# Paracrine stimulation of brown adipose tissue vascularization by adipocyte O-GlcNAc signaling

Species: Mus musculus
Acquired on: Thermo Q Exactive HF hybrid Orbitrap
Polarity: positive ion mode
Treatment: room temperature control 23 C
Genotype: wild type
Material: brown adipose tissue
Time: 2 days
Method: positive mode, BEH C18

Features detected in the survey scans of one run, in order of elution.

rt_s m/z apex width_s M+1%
518 343.3319 3.0e5 6 -
518 277.2164 2.2e6 3 18
518 256.2273 6.2e5 3 -
518 317.2086 5.1e5 4 20
518 110.0088 3.8e5 92 -
519 212.2012 4.5e6 3 14
519 234.1830 8.6e5 3 17
519 356.3523 8.2e5 5 27
519 177.1641 3.6e5 3 -
519 299.3057 3.2e5 3 -
519 279.2319 3.2e6 3 19
519 175.9855 1.6e6 192 -
519 383.2041 1.5e6 3 22
519 361.2221 1.0e6 3 18
519 134.9966 1.0e6 48 -
519 328.3209 7.9e5 3 16
519 319.2242 7.6e5 3 -
519 265.2163 4.3e5 3 -
519 378.2487 3.7e5 3 -
519 195.1747 3.1e5 3 -
520 242.2844 5.8e5 3 -
520 227.2008 5.4e5 3 -
520 143.9592 2.7e6 11 -
520 271.2268 1.1e6 5 16
520 293.2086 8.2e5 5 15
520 285.2424 6.9e5 5 18
521 278.2479 4.2e6 6 -
521 284.2584 9.1e5 3 -
521 273.1850 7.9e5 3 -
521 261.2213 4.9e5 6 16
521 284.1533 4.9e5 2 -
521 306.2402 4.1e5 3 -
521 399.3946 3.9e5 2 -
522 224.2011 5.9e5 4 -
522 221.0846 4.8e5 3 -
522 265.1771 4.0e5 3 -
522 243.1956 3.9e5 3 -
522 163.0607 3.5e5 3 -
522 298.2654 3.2e5 6 -
523 125.9864 1.7e6 13 -
523 466.2932 5.8e5 2 -
523 75.0442 4.6e6 22 -
523 360.3624 4.0e5 3 28
524 341.3161 1.1e6 5 18
524 279.2512 7.9e5 6 -
524 334.2142 6.2e5 6 -
524 339.2503 5.1e5 3 -
524 281.2475 4.8e5 3 -
524 299.2580 4.1e5 3 -
524 142.0351 3.7e5 78 -
524 140.9619 2.8e6 54 -
524 400.3421 1.2e6 2 25
526 320.2559 4.7e6 3 18
526 343.3318 3.2e5 3 -
526 341.2086 3.0e6 2 21
526 283.2056 7.4e5 2 -
526 389.1118 3.1e5 2 -
526 252.1595 3.1e5 2 -
526 237.2214 2.9e5 5 -
527 293.2086 9.4e5 3 21
527 219.1745 7.9e5 3 15
527 314.3053 6.1e5 3 -
527 288.2533 3.5e5 3 -
527 191.1797 4.7e5 2 -
527 277.1772 3.9e5 2 -
527 333.2035 3.7e5 3 -
528 265.1774 2.7e6 2 16
528 243.1956 1.0e6 2 12
528 183.1746 6.6e5 2 -
528 225.1851 6.4e5 3 -
528 260.2221 5.7e5 2 -
528 321.1484 5.2e5 3 20
528 207.1746 4.4e5 3 -
528 367.1904 3.7e5 3 26
528 389.1723 3.4e5 3 -
528 165.1640 3.2e5 2 -
528 327.1477 3.1e5 2 -
528 426.3579 2.6e6 3 29
528 296.2296 5.6e5 6 -
529 351.2504 5.0e5 3 -
529 273.2060 3.8e5 3 -
530 315.1929 2.7e6 2 17
530 107.0493 2.1e6 2 -
530 181.0861 6.8e5 2 -
530 237.1487 3.4e5 2 -
530 338.2689 3.3e5 2 -
531 280.2632 3.7e6 3 20
531 300.2894 1.1e6 3 20
531 309.2422 5.2e5 3 -
531 322.2712 4.0e5 5 -
531 227.1642 3.8e5 3 -
531 333.1509 3.7e5 3 -
531 335.2190 1.5e6 5 22
531 312.2531 4.4e5 3 -
531 206.1666 3.8e5 3 -
531 335.1979 3.8e5 3 -
531 195.1381 3.6e5 3 -
531 261.2212 3.6e5 4 -
532 277.2162 2.1e6 3 20
532 237.2213 1.7e6 3 19
